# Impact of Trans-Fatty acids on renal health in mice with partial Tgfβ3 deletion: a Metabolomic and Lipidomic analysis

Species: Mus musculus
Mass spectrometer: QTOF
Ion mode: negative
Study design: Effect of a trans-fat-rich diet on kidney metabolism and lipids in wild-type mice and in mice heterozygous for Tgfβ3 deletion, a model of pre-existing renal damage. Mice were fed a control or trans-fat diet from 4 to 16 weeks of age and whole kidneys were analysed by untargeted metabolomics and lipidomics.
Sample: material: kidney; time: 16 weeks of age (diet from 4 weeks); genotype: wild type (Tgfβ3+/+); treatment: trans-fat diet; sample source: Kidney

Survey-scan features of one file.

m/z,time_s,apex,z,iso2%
356.029,1166,9.8e2,-,-
448.975,1166,9.6e2,-,-
301.932,1167,1.3e3,-,-
1100.146,1168,1.5e3,-,-
744.048,1168,1.1e3,-,-
328.904,1168,9.5e2,-,-
86.954,1168,9.2e2,-,-
672.026,1168,9.1e2,-,-
521.991,1169,1.6e3,-,-
255.941,1170,9.4e2,-,-
871.690,1171,1.3e3,1,-
1118.137,1171,1.1e3,1,-
310.964,1172,1.6e3,-,-
250.145,1172,1.0e3,-,-
96.939,1173,9.8e2,-,-
682.634,1173,9.1e2,-,-
532.020,1174,3.3e3,-,-
1126.168,1175,2.3e3,-,-
447.975,1175,2.3e3,-,-
256.935,1175,1.3e3,-,-
294.994,1176,3.3e3,-,-
860.637,1177,9.3e2,-,-
794.431,1178,1.1e3,-,-
836.576,1178,1.1e3,-,-
836.543,1178,1.0e3,-,-
233.861,1178,9.4e2,-,-
804.461,1179,1.2e3,-,-
756.074,1179,1.1e3,-,-
911.656,1179,1.0e3,-,-
299.935,1180,2.6e3,-,-
1005.618,1180,1.8e3,-,-
706.634,1181,1.4e3,1,-
862.699,1182,2.6e3,-,-
1004.614,1182,1.8e3,-,-
989.646,1182,1.0e3,-,-
995.664,1184,3.4e3,1,-
799.669,1186,1.4e3,1,-
849.662,1186,1.4e3,1,-
929.684,1187,2.0e3,-,-
990.638,1187,1.3e3,-,-
773.496,1188,1.6e3,1,67
780.577,1188,1.4e3,1,-
791.560,1188,1.3e3,-,-
1063.651,1188,1.3e3,-,-
648.630,1189,3.1e3,1,-
776.571,1189,2.9e3,1,93
762.622,1189,2.5e3,1,-
861.540,1189,1.4e3,-,-
764.599,1189,1.2e3,-,-
1128.166,1189,1.1e3,-,-
258.916,1190,1.1e3,-,-
327.184,1191,1.1e3,-,-
208.984,1192,1.1e3,-,-
144.943,1194,1.0e3,-,-
726.662,1194,9.2e2,-,-
68.996,1195,1.1e3,-,-
293.987,1196,1.7e3,-,-
1072.602,1198,9.1e2,-,-
236.950,1199,1.1e3,-,-
1027.602,1199,1.0e3,-,-
545.969,1201,1.0e3,-,-
1174.165,1202,1.4e3,-,-
329.958,1202,9.5e2,-,-
1186.189,1205,1.3e3,1,-
918.669,1207,1.8e3,-,-
258.916,1208,1.3e3,-,-
919.672,1210,1.1e3,-,-
201.896,1211,9.4e2,-,-
376.948,1211,9.3e2,-,-
355.029,1212,2.9e3,-,-
697.654,1212,1.0e3,-,-
374.955,1216,1.7e3,-,-
295.991,1216,1.2e3,-,-
1192.156,1216,1.0e3,-,-
523.988,1218,1.0e3,-,-
70.999,1218,9.4e2,-,-
793.655,1218,9.4e2,-,-
740.677,1221,1.2e3,-,-
781.953,1224,9.7e2,-,-
708.651,1227,1.3e3,1,-
99.945,1228,1.3e3,-,-
137.900,1228,1.1e3,-,-
180.916,1229,1.4e3,-,-
448.976,1229,9.4e2,-,-
1189.164,1230,1.4e3,-,-
1185.194,1230,1.2e3,-,-
139.891,1231,9.6e2,-,-
235.943,1233,4.2e3,-,-
188.947,1233,1.1e3,-,-
158.939,1233,9.2e2,-,-
257.918,1234,1.1e3,-,-
1170.212,1234,1.0e3,-,-
202.932,1234,1.0e3,-,-
160.975,1235,1.3e3,-,-
1184.192,1235,1.3e3,-,-
1201.186,1235,1.2e3,-,-
524.977,1235,9.7e2,-,-
522.964,1237,9.6e2,-,-
97.946,1238,9.6e2,-,-
478.975,1238,9.1e2,-,-
1190.160,1239,1.5e3,-,-
672.026,1239,9.8e2,-,-
129.867,1241,1.3e3,-,-
344.980,1242,9.7e2,-,-
1175.164,1243,1.4e3,1,-
236.950,1244,1.1e3,-,-
202.938,1244,1.0e3,-,-
1178.155,1245,1.1e3,-,-
1188.166,1248,1.5e3,-,-
324.888,1248,1.2e3,-,-
70.999,1248,9.1e2,-,-
180.914,1249,1.4e3,-,-
1177.160,1250,1.2e3,-,-
1199.189,1251,1.7e3,-,-
291.884,1251,1.1e3,-,-
188.947,1252,1.6e3,-,-
328.956,1253,2.9e3,-,-
522.977,1253,1.0e3,-,-
1200.187,1254,1.8e3,-,-
588.958,1255,9.3e2,-,-
730.050,1257,9.4e2,-,-
412.998,1260,1.0e3,-,-
1198.188,1261,1.8e3,-,-
204.956,1261,1.1e3,-,-
388.874,1261,9.9e2,-,-
722.666,1261,9.8e2,-,-
330.896,1261,9.4e2,-,-
375.951,1263,2.8e3,-,-
70.999,1263,1.1e3,-,-
166.923,1265,9.9e2,-,-
311.961,1265,9.2e2,-,-
236.949,1266,1.2e3,-,-
160.976,1267,1.6e3,-,-
556.814,1267,9.4e2,-,-
336.876,1268,9.7e2,-,-
745.046,1269,9.4e2,-,-
598.006,1269,9.1e2,-,-
202.935,1270,1.5e3,-,-
324.888,1271,1.2e3,-,-
191.930,1271,9.5e2,-,-
116.986,1272,1.4e3,-,-
1191.159,1272,1.2e3,-,-
522.964,1272,9.5e2,-,-
1202.183,1272,9.3e2,-,-
1264.180,1275,1.2e3,-,-
1249.183,1275,1.1e3,-,-
152.900,1276,1.2e3,-,-
1246.224,1276,1.1e3,-,-
295.988,1276,9.9e2,-,-
136.894,1277,9.6e2,-,-
180.914,1278,1.5e3,-,-
1251.179,1278,1.1e3,-,-
746.044,1278,1.1e3,-,-
1259.212,1279,1.1e3,-,-
255.940,1279,9.5e2,-,-
180.900,1280,2.1e3,-,-
309.859,1281,1.1e3,-,-
97.946,1282,9.5e2,-,-
160.976,1283,1.9e3,-,-
768.709,1285,1.2e3,1,-
104.954,1285,9.7e2,-,-
952.107,1286,1.0e3,-,-
180.974,1287,4.2e3,-,-
204.941,1287,1.9e3,-,-
202.936,1288,1.4e3,-,-
1258.210,1288,9.6e2,-,-
191.930,1289,1.2e3,-,-
678.960,1289,1.0e3,-,-
204.956,1290,1.1e3,-,-
178.951,1290,1.0e3,-,-
147.964,1291,2.2e3,-,-
219.967,1292,1.7e3,-,-
336.876,1292,1.1e3,-,-
135.911,1294,1.9e3,-,-
413.000,1294,1.1e3,-,-
217.952,1294,1.1e3,-,-
524.848,1294,9.7e2,-,-
295.990,1297,1.1e3,-,-
512.968,1297,9.6e2,-,-
118.943,1298,1.1e3,-,-
416.848,1298,1.0e3,-,-
1275.206,1298,9.6e2,-,-
163.979,1298,9.4e2,-,-
92.903,1299,1.1e3,-,-
916.505,1299,1.1e3,-,-
926.535,1299,9.4e2,-,-
180.974,1300,3.7e3,-,-
291.884,1301,1.1e3,-,-
1248.185,1301,1.0e3,-,-
912.556,1301,9.4e2,-,-
137.901,1303,1.0e3,-,-
204.956,1304,1.4e3,-,-
236.948,1304,1.0e3,-,-
1260.208,1306,1.0e3,1,-
755.076,1306,9.5e2,-,-
289.936,1307,1.2e3,-,-
1263.184,1307,1.0e3,-,-
439.889,1307,9.9e2,-,-
213.916,1307,9.3e2,-,-
143.938,1308,1.1e3,-,-
151.896,1309,1.4e3,-,-
1272.208,1309,1.2e3,-,-
305.862,1310,1.3e3,-,-
236.950,1310,1.0e3,-,-
340.984,1311,1.1e3,-,-
450.976,1312,1.0e3,-,-
178.991,1312,9.6e2,-,-
1250.179,1313,1.3e3,-,-
881.946,1313,1.0e3,-,-
336.873,1313,9.6e2,-,-
324.886,1314,1.2e3,-,-
806.982,1314,1.1e3,-,-
236.928,1314,1.0e3,-,-
372.974,1315,1.2e3,-,-
624.801,1315,9.8e2,-,-
135.903,1316,2.8e3,-,-
188.944,1316,1.3e3,-,-
105.014,1316,1.2e3,-,-
144.923,1317,1.1e3,-,-
291.885,1318,1.2e3,-,-
250.145,1318,9.3e2,-,-
180.914,1319,1.5e3,-,-
219.966,1319,1.3e3,-,-
1274.206,1319,1.2e3,-,-
157.931,1320,1.3e3,-,-
188.933,1320,1.1e3,-,-
143.939,1321,1.3e3,-,-
578.968,1322,1.1e3,-,-
162.933,1322,9.2e2,-,-
1262.187,1323,1.1e3,-,-
336.871,1324,1.1e3,-,-
256.934,1324,1.0e3,-,-
206.942,1324,9.1e2,-,-
427.859,1325,9.9e2,-,-
147.940,1326,1.2e3,-,-
152.900,1327,1.3e3,-,-
754.975,1327,9.2e2,-,-
1273.208,1328,1.2e3,-,-
200.986,1328,1.0e3,-,-
650.865,1331,1.0e3,-,-
95.952,1331,9.4e2,-,-
128.997,1331,9.2e2,-,-
524.975,1332,1.2e3,-,-
136.894,1333,1.0e3,-,-
117.935,1333,9.4e2,-,-
203.941,1334,9.8e2,-,-
264.998,1334,9.6e2,-,-
170.988,1336,1.9e3,-,-
890.950,1336,1.3e3,-,-
135.912,1337,1.9e3,-,-
804.972,1337,9.5e2,-,-
162.933,1338,9.9e2,-,-
1324.198,1340,1.4e3,1,56
1323.202,1342,1.1e3,-,-
263.868,1343,1.6e3,-,-
236.948,1343,1.1e3,-,-
336.874,1343,1.1e3,-,-
254.986,1343,9.7e2,-,-
796.739,1343,9.5e2,-,-
179.903,1344,1.1e3,-,-
148.953,1345,1.3e3,-,-
207.919,1347,9.8e2,-,-
308.859,1347,9.3e2,-,-
416.847,1347,9.1e2,-,-
244.985,1348,2.5e3,-,-
158.000,1348,1.4e3,-,-
137.900,1349,1.1e3,-,-
740.960,1350,1.1e3,-,-
270.978,1350,1.0e3,-,-
151.894,1350,1.0e3,-,-
154.992,1352,1.1e3,-,-
262.912,1352,1.0e3,-,-
297.047,1352,9.1e2,-,-
219.967,1354,1.3e3,-,-
117.936,1354,1.2e3,-,-
265.000,1354,9.8e2,-,-
308.906,1354,9.4e2,-,-
191.000,1355,1.1e3,-,-
424.984,1355,1.1e3,-,-
97.946,1355,9.7e2,-,-
135.911,1356,2.0e3,-,-
524.848,1356,1.0e3,-,-
528.972,1357,1.3e3,-,-
233.027,1357,1.0e3,-,-
131.996,1358,1.6e3,-,-
354.980,1358,1.0e3,-,-
281.986,1359,3.3e3,-,-
840.954,1359,1.3e3,-,-
236.928,1359,1.0e3,-,-
696.968,1359,9.5e2,-,-
796.961,1359,9.3e2,-,-
233.946,1360,9.1e2,-,-
130.888,1361,1.5e3,-,-
522.966,1361,1.3e3,-,-
305.861,1361,1.0e3,-,-
242.986,1362,3.6e3,-,-
135.903,1362,2.7e3,-,-
304.983,1362,1.0e3,-,-
444.972,1363,3.9e3,-,-
146.987,1363,9.6e2,-,-
266.151,1363,9.4e2,-,-
394.976,1364,2.5e3,-,-
258.981,1364,1.5e3,-,-
622.958,1364,1.4e3,-,-
128.997,1364,1.3e3,-,-
104.996,1364,1.2e3,-,-
270.979,1364,1.1e3,-,-
217.861,1365,3.9e3,-,-
168.989,1365,3.0e3,-,-
772.948,1365,1.4e3,-,-
204.956,1365,1.1e3,-,-
674.960,1365,9.5e2,-,-
562.962,1366,1.6e3,-,-
612.958,1366,1.5e3,-,-
306.860,1366,1.5e3,-,-
462.972,1366,1.1e3,-,-
118.943,1366,1.1e3,-,-
336.875,1366,1.1e3,-,-
268.983,1366,9.3e2,-,-
542.967,1367,1.6e3,-,-
794.620,1368,4.1e3,1,21
492.970,1368,2.4e3,-,-
378.981,1368,1.9e3,-,-
662.954,1368,1.7e3,-,-
678.961,1368,1.0e3,-,-
690.964,1368,1.0e3,-,-
374.987,1368,9.9e2,-,-
353.858,1368,9.9e2,-,-
724.956,1368,9.8e2,-,-
1348.225,1368,9.5e2,-,-
474.842,1368,9.4e2,-,-
162.933,1368,9.4e2,-,-
576.974,1368,9.3e2,-,-
962.931,1368,9.1e2,-,-
188.947,1369,1.5e3,-,-
512.967,1369,1.5e3,-,-
762.946,1369,1.4e3,-,-
712.950,1369,1.4e3,-,-
592.965,1369,1.1e3,-,-
774.952,1369,1.1e3,-,-
324.992,1369,1.0e3,-,-
746.965,1369,9.8e2,-,-
912.937,1369,9.6e2,-,-
474.191,1369,9.6e2,-,-
297.047,1369,9.6e2,-,-
531.970,1370,4.2e3,-,-
231.989,1370,2.3e3,-,-
152.900,1370,1.3e3,-,-
500.976,1370,1.2e3,-,-
442.973,1371,3.0e3,-,-
645.963,1371,2.5e3,-,-
344.979,1371,1.3e3,-,-
474.980,1371,1.0e3,-,-
165.979,1371,1.0e3,-,-
269.131,1371,9.8e2,-,-
754.975,1372,9.4e2,-,-
118.993,1373,4.1e3,-,-
940.947,1373,1.2e3,-,-
628.964,1373,1.0e3,-,-
1000.941,1373,9.3e2,-,-
143.937,1374,1.1e3,-,-
256.935,1374,1.0e3,-,-
824.949,1374,9.7e2,-,-
191.950,1375,2.3e3,-,-
143.939,1375,1.2e3,-,-
424.983,1375,9.9e2,-,-
172.991,1376,3.9e3,-,-
278.987,1377,3.3e3,-,-
422.971,1377,1.2e3,-,-
572.961,1379,1.5e3,-,-
545.969,1379,1.3e3,-,-
165.938,1379,1.2e3,-,-
291.884,1379,1.1e3,-,-
260.916,1380,1.1e3,-,-
574.970,1380,9.5e2,-,-
296.990,1381,1.9e3,-,-
324.888,1381,1.5e3,-,-
94.995,1381,1.4e3,-,-
188.933,1381,1.2e3,-,-
550.972,1382,1.7e3,-,-
94.981,1383,1.7e3,-,-
790.957,1383,1.3e3,-,-
478.974,1384,1.3e3,-,-
151.898,1384,1.2e3,-,-
681.057,1384,9.4e2,-,-
340.984,1384,9.1e2,-,-
328.983,1385,2.4e3,-,-
472.968,1385,1.3e3,-,-
458.863,1385,1.2e3,-,-
366.905,1385,1.2e3,-,-
1324.199,1385,9.9e2,1,-
350.860,1385,9.5e2,-,-
178.992,1386,1.3e3,-,-
117.936,1386,9.8e2,-,-
180.913,1387,1.5e3,-,-
375.951,1388,1.7e3,-,-
204.955,1388,1.6e3,-,-
264.999,1388,1.1e3,-,-
131.968,1388,1.1e3,-,-
692.959,1388,9.6e2,-,-
